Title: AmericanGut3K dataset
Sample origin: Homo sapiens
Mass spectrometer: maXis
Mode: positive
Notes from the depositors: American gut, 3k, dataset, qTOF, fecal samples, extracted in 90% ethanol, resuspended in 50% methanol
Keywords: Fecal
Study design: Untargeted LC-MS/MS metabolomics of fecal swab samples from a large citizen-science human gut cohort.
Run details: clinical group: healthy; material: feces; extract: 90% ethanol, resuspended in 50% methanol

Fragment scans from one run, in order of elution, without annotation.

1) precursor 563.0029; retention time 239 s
Mass|rel_int %
80.056|13
87.045|11
89.061|76
102.069|23
124.081|21
133.085|100
155.097|19
175.099|12
177.110|28
199.129|14
210.112|14
221.139|26
265.163|9
309.184|9

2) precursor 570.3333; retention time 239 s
Mass|rel_int %
80.056|22
89.061|54
102.069|20
124.084|15
133.085|100
144.077|12
146.096|19
155.098|24
177.112|58
199.121|25
210.117|16
215.126|12
221.136|32
265.161|12

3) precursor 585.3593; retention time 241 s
Mass|rel_int %
89.061|100
124.081|22
126.091|19
133.084|74
134.091|20
144.077|24
146.095|26
168.108|21
173.082|16
177.112|68
215.130|35
221.135|26
243.157|23
254.142|19

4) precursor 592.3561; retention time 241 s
Mass|rel_int %
87.044|20
89.061|100
133.085|95
146.090|19
155.098|45
177.109|59
188.100|19
199.125|54
221.139|20
232.127|20
233.787|19
243.149|24
265.145|20
299.174|38

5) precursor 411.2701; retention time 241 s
Mass|rel_int %
133.101|14
166.086|8
172.081|9
269.160|9
285.057|8
291.139|7
303.110|7
337.063|8
349.870|8
351.190|9
370.103|11
372.007|7
391.244|9
411.270|100

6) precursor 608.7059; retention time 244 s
Mass|rel_int %
89.060|68
102.068|15
133.086|100
155.100|19
177.113|49
180.101|73
251.136|13
257.134|18
303.167|31
317.154|17
329.870|11
337.204|20
358.182|13
484.282|14

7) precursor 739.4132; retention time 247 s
Mass|rel_int %
89.061|3
133.086|5
146.095|4
216.130|5
218.031|5
271.191|4
332.098|4
364.114|4
403.201|4
487.056|4
568.607|4
736.456|11
737.478|4
739.405|100

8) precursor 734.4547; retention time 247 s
Mass|rel_int %
133.084|10
215.126|100
216.133|16
259.154|17
309.197|11
328.122|14
371.212|10
377.096|11
417.267|10
471.540|10
628.323|11
699.411|18
731.355|12
734.445|76

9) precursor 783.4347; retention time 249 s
Mass|rel_int %
166.080|7
199.151|7
215.128|9
287.168|7
340.682|8
379.216|7
450.208|8
564.464|9
577.165|7
618.760|7
657.349|7
661.415|8
779.520|8
783.440|100

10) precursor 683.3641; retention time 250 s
Mass|rel_int %
133.086|16
176.109|10
177.110|11
194.117|24
204.101|35
220.096|17
266.101|84
267.107|19
293.184|39
303.170|59
320.204|13
329.184|28
391.183|100
392.181|15

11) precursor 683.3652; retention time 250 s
Mass|rel_int %
126.091|10
178.086|9
194.117|26
204.102|23
220.094|8
266.103|100
267.104|8
293.182|19
303.169|40
319.199|34
329.179|25
391.186|95
392.187|18
683.371|27

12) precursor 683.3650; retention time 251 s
Mass|rel_int %
133.087|19
192.106|19
194.117|40
220.096|14
266.102|100
267.108|18
293.181|30
303.168|40
304.174|18
319.201|19
389.169|17
391.187|80
681.353|13
683.369|16

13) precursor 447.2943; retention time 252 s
Mass|rel_int %
133.101|4
177.117|5
193.050|6
215.125|5
271.205|4
278.093|4
307.180|4
349.214|4
378.996|6
427.303|4
428.315|24
429.320|10
430.333|11
447.293|100

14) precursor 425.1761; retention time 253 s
Mass|rel_int %
117.089|13
177.109|7
190.110|9
209.149|10
244.163|7
305.133|22
311.167|8
344.082|8
365.154|13
367.202|8
408.209|7
414.741|13
423.239|14
425.179|100

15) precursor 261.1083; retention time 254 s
Mass|rel_int %
75.064|4
84.962|4
88.076|7
116.019|4
123.115|12
141.128|5
192.942|5
214.214|6
215.126|6
225.144|5
245.000|4
256.102|5
261.109|100

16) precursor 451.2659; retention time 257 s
Mass|rel_int %
133.088|11
155.102|7
252.126|8
255.209|7
312.172|6
318.092|9
346.226|7
349.227|9
359.035|7
403.132|8
430.332|10
442.250|9
449.270|7
451.269|100

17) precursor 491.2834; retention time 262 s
Mass|rel_int %
133.088|2
143.104|3
145.098|3
180.102|3
274.221|3
383.322|3
415.157|2
430.347|4
431.335|3
462.825|3
488.335|2
489.285|3
489.341|3
491.285|100

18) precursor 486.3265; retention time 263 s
Mass|rel_int %
89.061|20
99.076|11
143.106|100
179.107|14
187.129|11
276.148|13
287.952|10
306.952|14
361.175|11
428.315|11
430.333|20
469.308|26
484.305|13
486.320|53

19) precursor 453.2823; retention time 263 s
Mass|rel_int %
151.039|7
157.098|10
177.110|14
196.032|9
314.729|13
351.242|9
354.132|8
393.259|22
412.228|7
434.245|8
450.292|8
451.037|8
451.267|22
453.284|100

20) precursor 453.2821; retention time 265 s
Mass|rel_int %
109.101|3
128.083|3
157.107|3
177.111|3
199.107|3
199.135|3
215.145|3
229.868|3
257.196|5
316.949|3
351.252|4
392.136|3
451.237|5
453.283|100

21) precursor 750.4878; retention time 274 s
Mass|rel_int %
89.064|23
143.106|48
262.042|20
300.679|20
304.168|32
362.144|23
382.159|20
405.235|22
443.120|20
470.551|23
728.327|25
748.232|21
748.452|27
750.486|100

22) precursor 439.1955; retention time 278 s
Mass|rel_int %
81.069|56
95.046|73
97.069|69
115.884|75
125.060|79
177.124|58
216.121|54
305.173|56
312.129|56
327.190|60
336.106|58
386.230|56
437.176|54
437.244|100

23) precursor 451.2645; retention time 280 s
Mass|rel_int %
81.069|9
119.046|12
133.066|11
143.108|12
157.097|10
218.198|10
245.076|11
391.161|12
406.304|14
414.787|11
415.289|16
421.216|11
449.252|17
451.270|100

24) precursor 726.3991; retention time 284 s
Mass|rel_int %
133.083|43
249.100|42
309.141|61
327.158|35
357.188|47
416.195|100
476.206|37
541.277|80
593.328|43
599.287|38
601.295|88
602.325|42
667.372|51
708.374|43

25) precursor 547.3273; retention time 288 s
Mass|rel_int %
246.085|5
255.150|26
256.158|6
334.196|9
349.218|7
361.218|12
362.221|5
422.243|64
423.243|8
424.241|5
509.731|5
544.297|5
545.326|20
547.332|100

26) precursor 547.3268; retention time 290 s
Mass|rel_int %
85.108|6
255.149|34
285.160|6
318.083|6
319.163|6
362.236|6
378.262|6
421.251|6
422.242|100
423.250|25
525.292|8
544.376|7
545.330|33
547.332|75

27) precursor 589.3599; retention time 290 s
Mass|rel_int %
87.044|11
182.127|10
221.141|13
225.183|21
243.153|9
255.155|12
299.139|26
343.128|15
361.300|10
469.252|10
558.010|10
586.042|12
587.287|49
589.353|100

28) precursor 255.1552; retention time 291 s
Mass|rel_int %
85.064|7
95.084|7
185.088|5
191.155|8
192.142|7
195.142|7
197.129|6
213.090|6
231.118|15
240.148|9
243.897|7
244.103|7
249.123|9
255.158|100

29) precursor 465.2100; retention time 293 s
Mass|rel_int %
109.097|7
119.086|14
131.091|7
133.068|7
145.102|10
177.130|9
186.129|7
251.047|8
301.170|8
348.193|6
403.323|7
407.221|12
463.265|12
465.213|100

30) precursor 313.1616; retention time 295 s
Mass|rel_int %
85.062|13
117.067|16
131.085|8
135.081|11
151.109|8
177.039|8
179.105|9
183.123|12
189.159|9
195.124|8
197.153|8
255.156|8
311.178|10
313.159|100

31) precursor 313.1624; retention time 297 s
Mass|rel_int %
132.091|46
133.032|41
143.893|61
151.113|100
154.944|39
203.122|46
209.135|66
237.110|49
255.116|52
266.205|44
286.157|54
311.157|62
311.179|72
311.217|48

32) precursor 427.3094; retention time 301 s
Mass|rel_int %
171.137|100
172.140|13
409.278|13

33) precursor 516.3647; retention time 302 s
Mass|rel_int %
89.060|4
133.086|5
171.137|100
172.141|12
497.332|21
498.336|5
514.358|26

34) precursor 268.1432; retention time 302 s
Mass|rel_int %
105.054|6
127.109|4
139.048|5
154.069|4
171.137|24
172.139|8
174.070|6
189.044|10
196.092|12
205.088|13
207.048|9
233.068|12
251.077|7
268.141|100

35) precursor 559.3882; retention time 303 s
Mass|rel_int %
89.060|4
133.086|5
171.137|100
172.141|9
541.359|25
542.360|6
559.388|15

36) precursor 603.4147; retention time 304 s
Mass|rel_int %
89.060|7
133.086|6
171.137|100
172.141|9
585.385|16
586.387|5
603.415|18

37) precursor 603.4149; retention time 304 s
Mass|rel_int %
89.060|5
133.086|5
171.138|100
172.141|11
585.385|26
586.388|8
603.414|25

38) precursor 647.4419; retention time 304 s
Mass|rel_int %
89.060|7
133.085|6
171.138|100
172.141|8
629.411|13
630.413|6
647.442|22

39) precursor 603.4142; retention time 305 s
Mass|rel_int %
89.061|10
133.087|5
171.138|100
172.140|10
177.112|4
585.384|14
586.387|6
603.415|17

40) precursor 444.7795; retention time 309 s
Mass|rel_int %
87.044|8
89.062|14
90.064|3
127.110|10
133.085|8
141.090|3
171.136|100
172.139|12
177.116|6
188.099|4
373.222|4
417.164|5
429.111|4
443.277|3

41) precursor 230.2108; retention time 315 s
Mass|rel_int %
85.104|6
90.051|3
115.023|2
119.084|2
141.088|2
190.137|2
202.135|4
202.218|34
212.197|16
212.234|2
213.239|4
230.209|100

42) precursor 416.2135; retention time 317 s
Mass|rel_int %
95.086|4
107.087|5
109.103|4
117.072|3
119.085|100
120.088|12
121.100|5
129.054|4
135.079|14
136.083|4
409.152|4

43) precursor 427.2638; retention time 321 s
Mass|rel_int %
133.095|6
142.120|6
210.110|6
216.061|10
254.248|23
285.190|6
285.241|100
286.245|27
365.205|7
389.149|6
408.251|23
409.349|6
410.267|6
427.263|21

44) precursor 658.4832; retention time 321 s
Mass|rel_int %
115.075|9
117.092|100
175.130|67
233.173|35
234.178|9
251.180|9
291.217|28
292.213|9
330.227|10
349.181|8
349.263|22
507.350|8
655.300|13
658.477|14

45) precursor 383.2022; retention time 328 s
Mass|rel_int %
95.086|10
97.063|9
122.101|8
132.057|8
157.096|9
179.171|7
199.131|7
207.104|11
277.211|8
284.258|8
329.252|8
346.068|11
359.118|11
383.204|100

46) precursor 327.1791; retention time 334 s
Mass|rel_int %
98.059|7
104.059|7
123.119|7
135.123|7
155.018|9
163.150|6
177.024|8
203.032|6
207.181|21
209.061|6
248.063|6
253.121|7
267.193|8
327.177|100

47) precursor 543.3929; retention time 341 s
Mass|rel_int %
89.060|3
133.085|3
199.169|100
200.172|14
525.364|18
526.366|5
543.395|9

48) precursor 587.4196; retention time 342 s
Mass|rel_int %
89.061|5
133.085|5
199.169|100
200.171|14
569.389|16
570.394|6
587.420|14

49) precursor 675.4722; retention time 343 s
Mass|rel_int %
89.061|7
133.086|6
177.112|3
199.169|100
200.173|11
507.274|4
657.445|12
658.446|4
675.472|22

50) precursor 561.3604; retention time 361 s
Mass|rel_int %
133.084|12
168.106|5
177.112|9
210.119|4
331.162|4
509.855|5
512.325|57
512.783|4
512.826|26
513.356|5
554.670|6
558.369|10
559.380|7
561.360|100

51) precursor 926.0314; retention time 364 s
Mass|rel_int %
313.189|14
324.222|16
365.252|22
371.145|29
425.270|14
626.351|15
806.400|19
825.556|100
826.500|15
826.562|45
827.600|14
865.426|21
923.028|14
924.420|17

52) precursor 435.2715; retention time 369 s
Mass|rel_int %
98.985|11
158.079|6
182.049|9
266.143|6
295.149|18
306.173|5
307.149|9
335.178|7
347.184|100
348.186|20
377.242|5
417.256|12
418.265|17
435.270|60

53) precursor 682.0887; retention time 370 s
Mass|rel_int %
89.061|33
127.145|17
133.086|100
144.078|17
177.113|39
221.138|26
247.204|22
407.202|20
451.234|19
674.421|17
676.755|18
680.097|43
680.434|45
682.086|75

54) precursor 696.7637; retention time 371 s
Mass|rel_int %
89.061|57
121.065|16
133.085|67
166.089|20
177.112|45
188.102|18
221.135|20
247.204|20
407.201|18
637.321|31
689.111|16
694.787|29
695.107|36
696.759|100

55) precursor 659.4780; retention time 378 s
Mass|rel_int %
89.061|5
133.086|7
177.112|4
227.200|100
228.204|15
641.448|12
642.453|4
659.478|19

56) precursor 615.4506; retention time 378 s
Mass|rel_int %
89.060|5
133.086|6
177.111|3
227.200|100
228.204|15
597.421|18
598.426|6
615.452|21

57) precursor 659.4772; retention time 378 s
Mass|rel_int %
89.060|5
133.086|6
227.200|100
228.203|16
641.448|12
642.451|4
659.479|19

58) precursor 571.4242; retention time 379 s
Mass|rel_int %
89.060|4
133.086|5
227.200|100
228.203|14
553.394|15
554.398|4
571.424|9

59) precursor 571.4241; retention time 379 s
Mass|rel_int %
89.060|4
133.086|4
177.111|3
227.200|100
228.203|15
553.395|21
554.398|6
571.425|13

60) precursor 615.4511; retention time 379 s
Mass|rel_int %
89.060|4
133.086|5
227.200|100
228.203|15
597.421|13
598.425|4
615.451|13

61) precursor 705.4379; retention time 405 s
Mass|rel_int %
87.047|3
89.059|10
131.088|4
133.089|4
177.113|6
184.074|26
228.198|4
563.495|5
585.372|4
702.413|6
702.498|5
703.448|5
703.583|6
705.442|100

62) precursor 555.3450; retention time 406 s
Mass|rel_int %
89.060|6
133.087|5
144.076|5
149.134|5
177.109|8
227.199|11
255.231|47
256.233|10
544.852|7
552.272|18
552.862|9
553.307|10
553.357|13
555.345|100

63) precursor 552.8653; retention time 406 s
Mass|rel_int %
133.085|17
227.201|51
228.205|9
255.230|98
256.238|13
435.222|8
463.211|7
495.270|7
523.272|14
524.268|9
544.859|7
550.342|13
551.264|100
552.872|18

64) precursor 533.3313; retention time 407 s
Mass|rel_int %
89.061|10
133.087|4
144.075|3
177.109|3
227.199|4
255.231|52
256.234|12
315.214|3
522.341|6
522.845|2
523.846|3
530.861|6
531.382|21
533.331|100

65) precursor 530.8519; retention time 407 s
Mass|rel_int %
89.060|14
109.103|3
133.085|13
177.114|5
210.117|5
221.144|5
255.230|100
256.234|29
315.216|3
427.303|5
522.341|7
528.309|4
530.853|12

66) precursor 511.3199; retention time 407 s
Mass|rel_int %
80.055|2
89.060|5
133.086|6
177.111|6
188.103|2
227.201|2
255.231|69
256.235|10
500.331|2
500.819|3
508.303|4
508.849|2
509.332|4
511.319|100

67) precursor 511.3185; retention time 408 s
Mass|rel_int %
89.061|10
133.084|6
177.112|2
210.112|2
211.203|2
227.199|3
232.132|2
255.231|57
256.233|11
500.329|4
501.332|2
508.838|2
509.340|3
511.317|100

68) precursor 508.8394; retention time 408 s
Mass|rel_int %
89.060|8
133.087|4
177.112|5
211.207|4
227.199|8
255.231|100
256.235|22
500.327|7
507.293|9
508.841|4

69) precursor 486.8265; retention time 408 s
Mass|rel_int %
89.060|7
95.087|3
133.086|10
177.111|5
255.231|100
256.236|21
478.309|3

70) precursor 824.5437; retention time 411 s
Mass|rel_int %
255.231|3
256.234|2
595.327|2
820.589|2
824.543|100

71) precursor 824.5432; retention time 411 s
Mass|rel_int %
255.231|3
256.235|2
595.330|2
820.589|2
824.544|100

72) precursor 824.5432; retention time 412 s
Mass|rel_int %
255.231|3
256.233|2
595.330|2
820.593|2
824.544|100

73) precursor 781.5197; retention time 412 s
Mass|rel_int %
779.514|100
781.522|11

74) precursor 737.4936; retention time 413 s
Mass|rel_int %
735.488|100
737.494|11

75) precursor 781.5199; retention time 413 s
Mass|rel_int %
779.514|100
781.520|10

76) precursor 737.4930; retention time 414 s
Mass|rel_int %
735.487|100
737.493|11

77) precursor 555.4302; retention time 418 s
Mass|rel_int %
133.086|3
255.231|100
256.234|17
537.400|18
538.403|5
555.428|8

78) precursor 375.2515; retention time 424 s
Mass|rel_int %
95.086|14
103.054|7
111.113|7
123.119|10
125.020|15
140.071|7
145.087|12
227.200|9
233.190|7
235.126|5
285.210|12
297.266|6
373.323|7
375.252|100

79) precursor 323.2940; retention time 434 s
Mass|rel_int %
79.056|8
87.049|12
123.115|7
149.130|12
151.137|8
175.160|7
179.140|7
184.125|10
233.196|10
305.270|9
305.297|11
306.285|10
321.209|7
323.296|100

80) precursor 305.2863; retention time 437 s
Mass|rel_int %
80.050|30
81.036|40
81.069|67
95.085|76
97.069|71
105.070|81
107.088|40
109.063|51
113.059|48
133.101|100
135.112|57
137.095|38
189.167|38
287.279|65

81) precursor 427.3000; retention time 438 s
Mass|rel_int %
87.040|8
95.090|11
120.077|15
123.115|7
166.090|8
193.128|8
267.144|8
336.763|7
338.975|7
350.268|6
402.373|8
425.277|15
425.322|9
427.304|100

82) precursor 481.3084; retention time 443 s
Mass|rel_int %
87.045|4
89.060|17
131.072|3
133.085|19
155.099|3
177.112|7
221.140|4
239.236|4
283.262|89
284.265|23
479.324|3
481.307|100

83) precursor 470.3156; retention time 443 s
Mass|rel_int %
85.101|3
89.058|7
133.085|9
144.078|4
188.106|4
210.117|4
239.230|5
240.239|6
283.209|4
283.263|100
284.267|16
291.197|4
403.288|4
470.312|19

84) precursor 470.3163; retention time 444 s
Mass|rel_int %
83.085|3
89.061|10
95.088|3
97.103|7
133.086|4
239.235|10
283.263|100
284.267|30
285.266|7
403.284|4
470.322|15

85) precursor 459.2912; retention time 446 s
Mass|rel_int %
124.082|9
133.087|10
149.095|7
149.136|7
161.130|8
196.090|8
225.050|8
227.143|7
255.235|8
283.261|25
420.813|11
423.323|10
441.342|8
459.295|100

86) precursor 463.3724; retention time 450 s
Mass|rel_int %
97.044|11
98.986|11
117.086|11
165.092|37
201.164|14
255.228|15
283.266|35
301.135|13
309.276|21
331.267|12
359.324|11
398.360|12
427.354|100
428.357|23

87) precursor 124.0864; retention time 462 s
Mass|rel_int %
123.091|11
124.041|9
124.087|100

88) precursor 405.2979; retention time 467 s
Mass|rel_int %
148.090|13
151.093|12
159.114|10
195.119|8
213.045|13
221.147|7
247.242|7
307.198|8
348.166|12
357.280|12
377.324|8
379.139|8
387.297|9
405.301|100

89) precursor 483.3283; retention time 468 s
Mass|rel_int %
146.115|4
185.127|4
227.102|4
321.000|3
345.153|3
480.401|3
481.255|5
481.349|100
483.330|73

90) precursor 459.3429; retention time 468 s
Mass|rel_int %
83.090|8
165.090|100
166.097|12
177.090|22
199.111|9
205.118|8
309.277|45
310.280|12
413.340|30
414.344|16
423.319|8
441.336|48
442.343|11
459.346|41

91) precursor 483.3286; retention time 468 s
Mass|rel_int %
87.046|3
102.053|4
102.093|3
144.095|4
189.170|4
233.187|4
311.289|5
391.174|4
431.252|3
432.380|4
481.352|100
483.330|25
